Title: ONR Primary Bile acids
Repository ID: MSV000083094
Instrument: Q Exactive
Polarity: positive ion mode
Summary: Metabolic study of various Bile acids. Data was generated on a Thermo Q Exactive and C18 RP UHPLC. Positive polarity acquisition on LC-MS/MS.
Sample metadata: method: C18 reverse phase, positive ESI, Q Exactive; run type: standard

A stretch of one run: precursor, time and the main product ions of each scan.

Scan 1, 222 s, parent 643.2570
[360.120,7.7] [359.117,100.0] [350.112,5.8] [341.106,48.0] [332.100,15.4] [329.106,15.1] [323.095,8.1] [311.095,6.7] [221.049,5.7] [56.964,5.0]

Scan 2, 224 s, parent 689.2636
[388.115,8.7] [387.112,100.0] [377.128,4.3] [360.121,9.2] [359.117,97.5] [341.106,20.3] [329.106,15.1] [311.096,3.3] [221.049,4.5]

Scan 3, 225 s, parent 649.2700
[365.134,92.5] [347.122,78.2] [329.113,100.0] [317.112,82.1] [241.082,53.9] [239.066,36.4] [227.065,73.4] [221.056,37.3] [159.080,13.6] [147.081,39.9]

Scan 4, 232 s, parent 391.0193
[391.020,44.6] [388.784,7.9] [264.114,100.0] [249.090,81.2] [232.946,68.4] [224.236,7.7] [157.065,8.1] [149.024,8.1] [133.065,10.0] [107.049,40.9]

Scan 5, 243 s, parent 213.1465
[213.145,100.0] [158.027,4.7] [149.940,16.7] [148.968,2.9] [145.043,3.2] [141.000,6.1] [88.076,11.2] [84.960,5.8] [67.922,2.3]

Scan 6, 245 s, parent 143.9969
[122.019,100.0] [121.966,10.8] [120.981,10.3] [120.024,12.3] [102.970,14.8] [97.008,11.1] [88.023,25.6] [84.960,47.6] [79.018,23.7] [56.965,4.1]

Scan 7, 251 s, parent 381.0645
[381.064,19.5] [372.083,8.0] [371.080,100.0] [353.069,30.3] [335.057,8.1] [239.023,4.1] [221.013,14.0] [203.001,4.9] [56.965,5.9]

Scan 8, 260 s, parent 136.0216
[136.022,100.0] [107.049,14.1] [95.131,2.1] [91.054,8.5] [76.928,3.0]

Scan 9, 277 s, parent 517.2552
[517.255,93.9] [363.109,100.0] [301.153,18.2] [283.141,9.1] [266.838,4.6] [261.160,8.1] [243.149,23.1] [130.048,4.0] [120.966,5.5]

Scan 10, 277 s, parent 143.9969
[122.019,100.0] [121.966,14.7] [120.981,9.1] [120.024,10.8] [102.970,14.5] [97.008,7.9] [88.023,54.4] [84.960,48.9] [79.018,56.2] [56.965,8.8]

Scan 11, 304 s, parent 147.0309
[142.026,16.0] [124.015,100.0] [123.964,51.2] [122.019,12.7] [119.086,3.0] [105.954,3.3] [97.008,6.5] [64.928,7.9]

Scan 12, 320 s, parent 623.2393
[623.244,44.3] [506.349,6.7] [474.957,6.0] [359.119,36.2] [357.100,12.8] [340.098,6.6] [339.090,100.0] [321.081,8.5] [170.904,6.1] [140.095,6.2]

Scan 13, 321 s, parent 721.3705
[721.375,62.5] [420.225,7.7] [419.220,100.0] [378.299,4.0] [371.354,4.2] [325.141,14.4] [324.132,5.1] [313.177,14.9] [217.083,5.5] [130.040,5.6]

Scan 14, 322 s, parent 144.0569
[144.057,10.8] [122.019,100.0] [121.966,47.8] [120.981,8.8] [102.970,12.6] [97.008,8.7] [88.023,58.8] [84.960,45.4] [79.018,58.7] [56.965,9.4]

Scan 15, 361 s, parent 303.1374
[303.137,100.0] [256.882,10.3] [240.891,2.1] [225.090,4.7] [195.081,11.3] [132.171,2.1] [102.970,3.8] [84.960,4.8] [53.952,1.5] [50.991,1.6]

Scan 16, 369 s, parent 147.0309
[142.026,16.3] [124.015,89.5] [123.964,100.0] [122.019,6.5] [119.086,3.3] [105.954,9.5] [97.007,3.1] [64.928,15.3]

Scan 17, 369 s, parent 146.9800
[142.025,17.9] [124.015,100.0] [123.964,97.4] [122.019,6.9] [119.086,7.9] [105.954,8.6] [97.008,3.2] [64.928,17.1]

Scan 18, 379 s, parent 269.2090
[269.209,100.0] [171.048,6.2] [145.948,6.7] [129.018,6.4] [128.974,6.3] [80.948,10.9] [73.052,5.1] [62.063,4.9]

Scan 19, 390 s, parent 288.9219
[242.907,12.1] [220.934,29.7] [161.822,7.6] [90.977,100.0] [84.960,6.9] [79.905,5.6] [55.066,4.6]

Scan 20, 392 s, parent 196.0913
[196.092,14.3] [154.990,5.0] [138.066,24.0] [136.047,4.1] [131.974,67.6] [113.964,100.0] [110.071,3.2] [90.948,9.4] [72.937,20.3] [71.952,3.9]

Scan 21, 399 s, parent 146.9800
[142.026,12.3] [124.015,52.1] [123.964,100.0] [122.019,3.1] [105.954,5.6] [64.928,19.2]

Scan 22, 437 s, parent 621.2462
[621.246,24.2] [530.192,5.6] [423.116,5.4] [295.095,18.8] [219.063,100.0] [204.040,6.8] [159.042,58.6] [158.164,5.3] [115.911,4.7]

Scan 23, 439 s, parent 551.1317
[551.132,8.8] [442.121,7.6] [441.113,5.7] [397.124,20.1] [352.070,8.7] [351.066,100.0] [267.045,16.4] [241.047,5.9] [197.057,6.1] [91.054,22.7]

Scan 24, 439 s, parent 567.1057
[567.106,34.6] [486.308,6.9] [485.304,39.6] [470.036,7.3] [458.095,11.5] [425.116,9.9] [367.041,100.0] [283.019,29.5] [91.054,10.9] [55.976,5.5]

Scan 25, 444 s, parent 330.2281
[307.212,17.6] [239.113,31.4] [223.119,5.1] [207.125,5.8] [172.015,5.9] [171.014,100.0] [165.114,3.9] [155.019,21.8] [153.004,12.7] [121.084,3.8]

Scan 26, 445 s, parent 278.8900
[80.948,100.0] [64.978,16.3] [61.989,7.0]

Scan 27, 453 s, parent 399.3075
[399.308,100.0] [311.296,16.8] [310.977,4.4] [213.025,4.0] [199.073,10.8] [186.130,5.7] [158.812,4.4] [66.955,3.5] [57.071,5.2]

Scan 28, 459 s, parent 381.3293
[381.330,100.0] [145.043,23.3] [129.048,13.3] [80.948,5.0] [55.986,3.3]

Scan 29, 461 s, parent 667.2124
[558.201,4.1] [468.151,12.2] [467.147,100.0] [377.095,4.2] [376.092,43.5] [236.081,8.3]

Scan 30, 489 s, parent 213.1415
[213.142,25.2] [172.957,5.9] [167.951,9.8] [149.940,100.0] [148.969,6.7] [148.944,9.8] [145.043,6.7] [131.930,30.2] [90.903,14.0] [88.076,7.4]

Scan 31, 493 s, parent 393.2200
[347.187,71.8] [329.176,100.0] [327.162,32.9] [325.149,9.9] [311.167,10.6] [309.152,15.6] [307.136,14.3] [171.819,7.0] [122.886,6.3]

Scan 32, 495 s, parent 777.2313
[578.169,15.9] [577.166,100.0] [487.112,10.1] [486.110,72.9] [467.146,9.2] [335.034,14.5] [333.110,12.5] [241.047,8.2] [159.042,66.2] [91.054,14.4]

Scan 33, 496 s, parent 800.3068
[535.207,9.1] [507.217,12.4] [417.118,7.6] [353.100,3.3] [335.109,3.7] [227.106,13.3] [137.060,3.6] [91.054,100.0]

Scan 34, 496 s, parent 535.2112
[535.211,15.9] [444.157,8.7] [443.152,5.6] [399.160,4.1] [353.102,11.5] [323.091,3.4] [92.058,3.6] [91.054,100.0]

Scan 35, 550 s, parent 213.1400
[213.142,39.9] [172.957,4.8] [167.951,4.1] [149.940,100.0] [145.043,10.2] [131.930,25.8] [129.048,9.1] [90.903,7.7] [88.076,9.1] [83.086,4.8]

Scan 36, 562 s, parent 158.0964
[158.097,100.0] [135.970,5.0] [124.097,3.0] [117.959,20.3] [102.091,20.7] [96.909,2.9] [90.976,4.6] [76.933,6.6] [57.948,2.9] [55.030,2.4]

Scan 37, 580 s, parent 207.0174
[184.002,18.3] [165.991,9.4] [156.991,4.8] [133.975,53.2] [116.972,4.1] [115.964,100.0]

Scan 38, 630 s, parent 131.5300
[116.972,6.1] [115.964,23.9] [106.015,3.8] [100.014,3.5] [98.007,14.5] [97.010,100.0] [89.002,12.1] [88.004,91.9]

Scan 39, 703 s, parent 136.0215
[136.022,100.0] [109.076,3.3] [95.060,2.5]

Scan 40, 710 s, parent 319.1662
[319.167,100.0] [223.999,1.6] [223.040,1.7] [219.137,2.0] [90.977,14.6] [68.054,1.5] [64.978,15.8]
